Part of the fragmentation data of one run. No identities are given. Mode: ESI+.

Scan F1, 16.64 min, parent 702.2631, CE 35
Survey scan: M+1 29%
mz,intensity
309.357,57
313.758,33
432.851,84
510.902,100
535.198,33
536.222,48
603.888,51
623.748,31
684.106,77

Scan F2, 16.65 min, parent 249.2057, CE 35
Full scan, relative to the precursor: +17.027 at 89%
mz,intensity
87.019,18
101.003,7
108.855,2
114.971,29
116.901,11
119.042,3
122.880,3
126.971,3
135.001,4
137.121,2
150.935,16
173.020,100
174.975,9
182.985,2
186.928,4
188.963,5
192.990,3
203.052,11
206.974,3
212.964,5
220.954,5
230.955,60

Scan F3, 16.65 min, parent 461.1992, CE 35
mz,intensity
135.175,3
151.151,6
176.902,3
178.130,3
178.903,4
190.984,12
193.061,100
206.965,67
209.035,21
211.092,6
218.876,2
224.827,8
235.134,4
264.937,5
269.075,5
280.334,5
281.061,17
285.208,6
289.001,6
289.827,2
309.181,5
310.202,16
325.147,5
356.849,2
370.190,24
377.221,4
399.203,4
414.977,10
417.191,3
424.856,4
425.665,6
429.171,3
441.194,2
442.867,24
443.517,6
444.448,3

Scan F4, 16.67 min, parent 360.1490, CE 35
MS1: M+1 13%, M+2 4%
mz,intensity
144.887,5
162.977,4
179.915,5
198.056,4
276.802,7
288.297,10
289.050,13
306.221,5
307.033,7
315.239,3
318.143,3
323.047,5
324.003,4
324.686,87
341.325,43
342.737,100

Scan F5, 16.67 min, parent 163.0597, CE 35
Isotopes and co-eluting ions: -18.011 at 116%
mz,intensity
98.990,2
100.910,4
102.921,5
107.025,12
116.921,100
120.993,15
130.958,5
134.999,18
144.995,67

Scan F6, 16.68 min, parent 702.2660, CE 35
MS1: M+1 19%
mz,intensity
397.379,20
533.187,23
535.063,83
536.023,88
683.454,100

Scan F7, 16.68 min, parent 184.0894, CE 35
mz,intensity
99.060,2
129.951,6
139.050,4
140.042,4
147.920,52
156.093,6
163.098,2
166.011,100

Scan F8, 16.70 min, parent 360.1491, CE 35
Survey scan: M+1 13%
mz,intensity
105.881,3
127.030,9
144.950,4
162.887,4
180.104,7
198.186,9
253.970,2
259.007,6
272.207,6
288.886,12
306.761,9
314.838,4
323.211,7
324.198,21
324.908,98
331.997,3
339.978,3
341.392,67
342.760,100

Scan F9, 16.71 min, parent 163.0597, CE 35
mz,intensity
88.978,4
91.051,3
98.972,2
102.958,5
106.944,14
115.043,2
116.950,100
118.889,2
121.049,14
127.020,5
130.956,8
134.949,19
144.898,71

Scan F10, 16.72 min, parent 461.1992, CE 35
mz,intensity
159.135,3
176.950,3
178.796,2
181.032,2
190.880,14
192.975,100
206.979,64
209.135,21
210.933,5
224.852,12
253.161,10
281.120,9
288.937,10
298.701,31
309.004,5
324.785,8
327.044,11
328.110,5
329.388,10
343.357,2
369.960,39
372.415,6
377.343,2
380.776,3
401.248,4
407.711,4
416.016,5
417.184,7
425.153,3
443.150,29
445.061,7

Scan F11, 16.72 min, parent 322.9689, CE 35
mz,intensity
119.089,3
130.907,3
188.790,3
207.046,4
232.968,40
259.002,2
261.027,98
263.002,2
276.878,42
277.980,4
279.049,15
286.922,30
304.888,100

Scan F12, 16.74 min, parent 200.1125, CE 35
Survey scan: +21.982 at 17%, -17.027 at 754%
mz,intensity
67.036,9
68.997,6
72.027,4
79.967,4
81.929,5
83.019,2
94.858,5
97.129,6
98.029,3
108.085,4
112.010,7
126.086,4
127.910,5
128.973,4
135.165,6
138.018,6
139.881,3
140.924,2
154.140,15
154.900,4
156.001,2
162.963,4
164.111,3
165.193,7
171.016,2
172.088,15
173.024,3
176.035,4
181.979,82
183.038,100
190.960,17

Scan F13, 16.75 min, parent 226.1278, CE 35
mz,intensity
120.121,3
162.940,10
180.088,3
190.774,24
208.069,65
208.846,100
210.051,3

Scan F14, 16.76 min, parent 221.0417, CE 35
mz,intensity
87.078,4
88.971,16
90.977,8
104.988,13
116.961,3
119.031,4
121.002,12
121.859,19
122.988,52
131.136,4
133.112,3
134.902,31
145.006,3
147.097,3
154.025,92
156.996,5
161.030,6
163.002,10
165.049,8
175.086,46
176.056,6
179.036,11
185.042,15
188.885,3
191.029,2
193.035,37
198.030,2
201.886,3
203.100,100
211.766,6

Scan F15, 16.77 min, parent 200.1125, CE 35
mz,intensity
67.979,4
69.001,3
81.097,3
83.080,7
87.880,7
95.958,6
96.987,2
99.893,3
100.890,5
107.935,5
110.040,6
111.918,3
121.911,2
123.962,6
125.938,3
130.054,9
131.101,2
140.013,4
141.149,4
153.869,7
159.060,10
164.028,11
172.137,12
174.055,3
181.152,3
182.046,50
183.057,100

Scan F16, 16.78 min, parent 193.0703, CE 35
mz,intensity
95.016,2
118.861,3
128.983,5
139.061,2
146.929,100
157.000,45
162.974,4
164.125,4
165.019,12
175.025,57
184.138,2

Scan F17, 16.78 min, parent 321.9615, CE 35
mz,intensity
277.961,100

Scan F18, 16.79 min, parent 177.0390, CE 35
mz,intensity
94.934,5
128.991,6
131.085,2
140.923,100
148.965,3
158.944,14

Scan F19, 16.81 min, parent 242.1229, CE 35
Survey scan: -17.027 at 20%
mz,intensity
80.945,3
84.033,3
128.024,7
151.908,2
154.068,2
166.029,3
170.137,5
172.025,4
173.975,3
175.027,4
176.979,15
182.926,56
189.041,5
196.069,30
197.095,15
197.989,2
200.035,6
200.890,6
212.211,3
214.046,14
224.014,100
224.937,83
232.886,6

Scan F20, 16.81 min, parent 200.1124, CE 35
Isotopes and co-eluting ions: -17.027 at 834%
mz,intensity
66.899,4
67.926,4
69.939,2
78.887,2
82.020,2
82.991,6
93.978,3
94.933,12
96.054,2
100.034,4
101.104,4
102.017,5
106.853,2
109.096,4
110.961,5
111.983,15
120.943,2
138.018,2
138.996,4
143.072,5
152.121,2
153.954,5
155.160,3
156.970,4
158.187,2
158.930,18
171.064,2
171.928,3
181.930,95
183.049,100
191.016,22

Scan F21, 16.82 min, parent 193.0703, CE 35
mz,intensity
117.086,2
128.932,8
138.961,6
146.948,100
149.068,2
151.194,2
156.883,57
161.083,3
163.013,2
164.997,13
175.014,63

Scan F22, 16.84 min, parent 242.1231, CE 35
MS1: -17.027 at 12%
mz,intensity
80.918,2
84.975,3
113.035,3
129.089,4
153.929,2
164.203,3
171.034,2
177.024,23
180.056,4
181.928,3
182.998,38
195.919,16
197.046,7
198.018,4
205.172,3
214.074,4
223.984,81
224.952,100

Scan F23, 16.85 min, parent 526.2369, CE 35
mz,intensity
178.066,24
219.170,38
225.129,26
245.968,24
265.134,31
318.262,36
348.973,64
349.800,19
354.816,38
391.990,55
427.983,73
435.301,91
468.096,26
498.326,73
507.750,40
508.703,41
509.349,100

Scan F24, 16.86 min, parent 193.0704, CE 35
mz,intensity
106.941,2
119.044,3
121.005,3
129.000,6
135.126,3
137.003,4
138.875,3
146.973,100
151.101,4
156.897,51
162.965,5
165.070,12
175.006,57

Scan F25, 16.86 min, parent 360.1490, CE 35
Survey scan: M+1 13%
mz,intensity
145.129,2
163.034,3
164.044,5
168.990,3
198.913,24
217.231,2
226.949,4
228.953,2
231.023,7
245.022,8
255.219,2
257.166,3
258.880,21
269.054,5
270.862,17
273.100,3
276.845,10
289.225,5
290.138,9
294.070,7
294.808,3
299.246,2
300.147,7
306.869,3
307.775,13
317.092,19
323.134,4
324.175,8
324.776,56
325.822,80
329.099,3
342.691,100
343.889,95

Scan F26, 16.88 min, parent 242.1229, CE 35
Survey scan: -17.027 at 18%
mz,intensity
71.076,4
85.037,5
129.035,6
152.014,2
154.138,4
163.866,4
177.132,25
183.097,61
186.058,3
188.849,12
196.050,30
197.166,10
198.062,4
199.032,2
200.108,4
200.856,3
206.258,5
206.917,14
213.170,3
214.171,13
224.047,99
224.964,100
233.091,2

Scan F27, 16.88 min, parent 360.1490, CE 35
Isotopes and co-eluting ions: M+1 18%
mz,intensity
119.014,7
127.112,4
144.926,3
146.126,4
153.173,4
178.129,2
180.946,6
199.122,22
213.081,5
226.058,3
226.914,7
231.001,4
236.862,2
245.052,5
258.894,8
265.027,2
270.927,14
272.224,5
273.177,5
286.914,4
288.776,8
289.993,28
299.121,4
301.113,4
307.688,12
314.802,13
317.005,26
324.782,59
325.827,100
342.421,55
343.381,63
344.152,18

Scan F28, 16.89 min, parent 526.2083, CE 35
mz,intensity
184.234,19
198.069,19
210.223,15
268.116,21
276.214,22
301.723,15
310.309,18
336.320,25
346.225,18
348.816,31
364.015,55
365.376,54
384.163,18
428.089,100
437.361,38
451.486,21
507.933,48
508.907,21

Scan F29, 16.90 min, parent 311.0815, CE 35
mz,intensity
119.067,2
144.957,3
162.932,26
180.964,100
235.071,14
283.111,2
293.178,9

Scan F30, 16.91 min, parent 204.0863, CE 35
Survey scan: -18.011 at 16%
mz,intensity
84.965,15
95.936,21
97.004,6
98.006,5
113.996,69
114.857,6
124.015,2
126.007,61
127.004,9
138.016,25
143.958,30
144.885,54
147.141,4
148.131,6
150.114,3
156.015,30
157.895,3
161.984,14
162.943,6
167.956,100
168.973,3
186.014,79
187.029,26
189.062,2

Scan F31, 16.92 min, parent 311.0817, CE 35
mz,intensity
119.059,3
144.954,3
163.041,26
180.978,100
235.033,17
275.175,2
293.196,10

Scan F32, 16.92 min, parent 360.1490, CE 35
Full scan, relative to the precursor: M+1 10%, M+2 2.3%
mz,intensity
126.975,2
163.205,6
164.097,4
181.084,8
194.950,3
198.049,2
199.155,11
211.194,3
216.934,6
226.933,4
231.119,6
239.137,2
251.290,5
259.220,3
263.049,6
270.957,18
272.923,5
276.797,3
290.132,13
294.134,3
298.325,3
300.892,10
306.860,11
307.900,5
314.345,7
314.980,5
317.125,33
324.756,72
325.903,94
341.110,3
341.979,8
342.777,100
343.751,76
347.279,3

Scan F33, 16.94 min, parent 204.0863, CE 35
mz,intensity
59.944,83
82.909,5
84.024,4
84.876,20
95.953,19
96.953,5
110.051,3
113.943,62
125.914,59
126.971,8
138.082,22
143.975,27
145.022,67
146.935,4
149.951,6
156.064,32
157.990,6
162.044,11
163.033,9
168.026,100
176.064,4
180.880,3
186.030,69
187.039,29

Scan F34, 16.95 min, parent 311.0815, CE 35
mz,intensity
118.910,2
144.984,3
162.953,26
180.944,100
235.028,15
283.071,2
293.213,10

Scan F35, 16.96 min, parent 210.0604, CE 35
mz,intensity
174.949,4
192.874,100

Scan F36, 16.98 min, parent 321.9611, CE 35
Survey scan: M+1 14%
mz,intensity
277.924,100

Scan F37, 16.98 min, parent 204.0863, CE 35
mz,intensity
59.910,77
83.078,4
83.912,6
85.016,20
95.963,16
96.928,4
99.059,2
113.970,62
115.066,2
125.915,46
126.965,14
138.008,34
143.949,23
145.073,70
147.113,5
150.048,6
156.109,28
157.993,6
162.212,13
163.108,6
168.046,100
174.093,2
175.174,2
176.053,2
183.045,4
186.045,73
186.987,26

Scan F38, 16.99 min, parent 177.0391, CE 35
mz,intensity
94.931,5
128.937,7
131.008,2
140.885,100
149.004,4
158.968,15

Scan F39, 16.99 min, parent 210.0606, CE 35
mz,intensity
174.800,4
192.832,100

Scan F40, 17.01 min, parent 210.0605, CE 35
mz,intensity
174.924,4
192.912,100

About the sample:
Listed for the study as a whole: Petroselinum crispum, blank sample
Instrument: LTQ-FT (Thermo Fisher Scientific)
Sample: treatment: greenhouse grown, 15N labeled; organism: Petroselinum crispum; cultivar: Paramount
Study: LC-MS analysis of parsley
Repository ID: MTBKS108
